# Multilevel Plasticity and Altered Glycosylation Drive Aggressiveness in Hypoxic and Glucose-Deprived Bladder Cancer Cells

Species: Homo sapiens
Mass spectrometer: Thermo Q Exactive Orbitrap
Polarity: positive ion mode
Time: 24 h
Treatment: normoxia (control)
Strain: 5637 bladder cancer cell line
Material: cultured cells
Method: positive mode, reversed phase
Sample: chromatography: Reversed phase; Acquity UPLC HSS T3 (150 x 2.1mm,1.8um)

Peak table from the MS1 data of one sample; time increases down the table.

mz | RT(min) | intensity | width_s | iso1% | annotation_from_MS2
216.196 | 3.21 | 1.4e6 | 6 | 14 |
163.133 | 3.25 | 3.6e5 | 10 | - |
110.522 | 3.29 | 7.3e5 | 69 | - |
198.149 | 3.35 | 6.5e5 | 5 | - |
144.043 | 3.35 | 5.8e5 | 193 | - |
179.990 | 3.35 | 3.8e5 | 222 | - |
207.159 | 3.42 | 3.8e5 | 6 | - |
111.969 | 3.44 | 1.6e6 | 308 | - |
89.507 | 3.50 | 4.9e6 | 12 | - |
110.522 | 3.50 | 8.1e5 | 9 | - |
158.003 | 3.58 | 6.9e5 | 221 | - |
130.123 | 3.60 | 5.1e5 | 10 | - |
171.149 | 3.62 | 7.0e5 | 26 | 10 |
81.521 | 3.64 | 4.0e6 | 25 | - |
89.507 | 3.67 | 5.1e6 | 12 | - |
212.164 | 3.85 | 8.1e5 | 6 | - |
230.175 | 3.85 | 4.4e5 | 6 | - |
143.040 | 3.87 | 1.2e7 | 207 | - |
84.960 | 3.89 | 9.6e5 | 391 | - |
246.243 | 3.89 | 5.5e5 | 6 | - |
89.507 | 3.94 | 5.1e6 | 16 | - |
287.889 | 3.96 | 6.4e5 | 217 | - |
244.206 | 3.98 | 1.4e6 | 9 | 18 |
169.977 | 4.02 | 1.0e6 | 343 | - |
231.971 | 4.02 | 6.1e5 | 194 | - |
81.521 | 4.04 | 4.3e6 | 9 | - |
203.976 | 4.04 | 3.9e5 | 184 | - |
112.967 | 4.06 | 3.6e6 | 400 | - |
219.948 | 4.06 | 5.3e5 | 193 | - |
88.510 | 4.06 | 4.0e5 | 266 | - |
81.521 | 4.18 | 4.4e6 | 7 | - |
110.522 | 4.18 | 9.4e5 | 42 | - |
98.513 | 4.27 | 7.3e6 | 330 | - |
82.014 | 4.29 | 5.6e5 | 387 | - |
136.012 | 4.33 | 4.5e5 | 15 | - |
113.957 | 4.33 | 3.7e5 | 15 | - |
89.507 | 4.37 | 5.6e6 | 11 | - |
144.138 | 4.37 | 9.5e5 | 9 | - |
136.029 | 4.37 | 4.1e5 | 11 | - |
97.969 | 4.37 | 3.7e5 | 276 | - |
226.180 | 4.39 | 6.0e6 | 9 | 14 | C13H24NO2+
244.191 | 4.39 | 4.2e6 | 9 | 14 | C13H26NO3+
339.136 | 4.39 | 3.8e5 | 7 | - |
109.023 | 4.46 | 7.2e5 | 111 | - |
81.521 | 4.47 | 4.5e6 | 16 | - |
216.159 | 4.50 | 4.0e5 | 9 | - |
230.890 | 4.52 | 3.8e5 | 235 | - |
212.020 | 4.54 | 2.1e6 | 9 | 9 |
125.986 | 4.58 | 9.6e6 | 386 | - |
81.521 | 4.58 | 4.3e6 | 5 | - |
110.522 | 4.58 | 9.7e5 | 24 | - |
180.990 | 4.58 | 7.4e5 | 271 | - |
183.989 | 4.58 | 5.9e5 | 270 | - |
169.122 | 4.58 | 3.7e5 | 21 | - |
173.165 | 4.60 | 4.5e5 | 10 | - |
84.081 | 4.62 | 5.0e6 | 136 | - |
90.009 | 4.62 | 4.4e5 | 87 | - |
182.985 | 4.64 | 1.1e7 | 300 | - |
155.994 | 4.68 | 8.4e5 | 276 | 8 |
97.515 | 4.68 | 5.0e5 | 303 | - |
113.964 | 4.70 | 1.9e7 | 128 | - |
84.081 | 4.72 | 5.0e6 | 8 | - |
111.081 | 4.72 | 5.6e5 | 280 | - |
109.023 | 4.77 | 7.5e5 | 7 | - |
99.014 | 4.77 | 5.5e5 | 180 | - |
89.507 | 4.79 | 5.5e6 | 12 | - |
274.274 | 4.79 | 3.8e6 | 9 | 17 |
82.538 | 4.79 | 1.2e6 | 424 | - |
84.081 | 4.85 | 4.9e6 | 12 | - |
318.300 | 4.85 | 1.0e6 | 9 | 24 |
230.248 | 4.85 | 4.9e5 | 9 | - |
152.995 | 4.87 | 1.3e6 | 289 | - |
328.915 | 4.87 | 4.6e5 | 180 | - |
113.966 | 4.87 | 4.4e5 | 6 | - |
110.020 | 4.89 | 1.1e7 | 287 | - |
141.959 | 4.89 | 6.2e6 | 107 | - |
154.990 | 4.91 | 2.0e7 | 292 | 2 |
110.522 | 4.91 | 9.3e5 | 27 | - |
89.507 | 5.06 | 5.3e6 | 15 | - |
143.997 | 5.06 | 8.1e5 | 432 | - |
199.975 | 5.08 | 5.7e5 | 295 | - |
145.035 | 5.10 | 1.2e6 | 238 | 6 |
138.995 | 5.10 | 1.0e6 | 294 | - |
89.507 | 5.12 | 5.0e6 | 9 | - |
79.022 | 5.14 | 2.0e6 | 172 | - |
271.916 | 5.14 | 1.7e6 | 307 | 7 |
102.034 | 5.16 | 7.5e6 | 169 | - |
81.521 | 5.16 | 4.7e6 | 21 | - |
158.154 | 5.16 | 1.2e6 | 10 | 10 |
110.522 | 5.16 | 1.0e6 | 33 | - |
300.920 | 5.16 | 4.1e5 | 184 | - |
109.023 | 5.18 | 7.4e5 | 43 | - |
192.138 | 5.21 | 5.4e6 | 9 | 12 | C12H18NO+
288.289 | 5.21 | 4.4e5 | 18 | - |
73.533 | 5.25 | 5.3e5 | 339 | - |
228.196 | 5.27 | 1.5e6 | 14 | 14 | C13H26NO2+
250.178 | 5.29 | 7.6e5 | 15 | 13 |
89.507 | 5.31 | 4.9e6 | 11 | - |
440.277 | 5.43 | 2.6e7 | 9 | 21 | LPC 12:0, C20H42NO7P [M+H]+
268.115 | 5.43 | 7.0e6 | 11 | 27 |
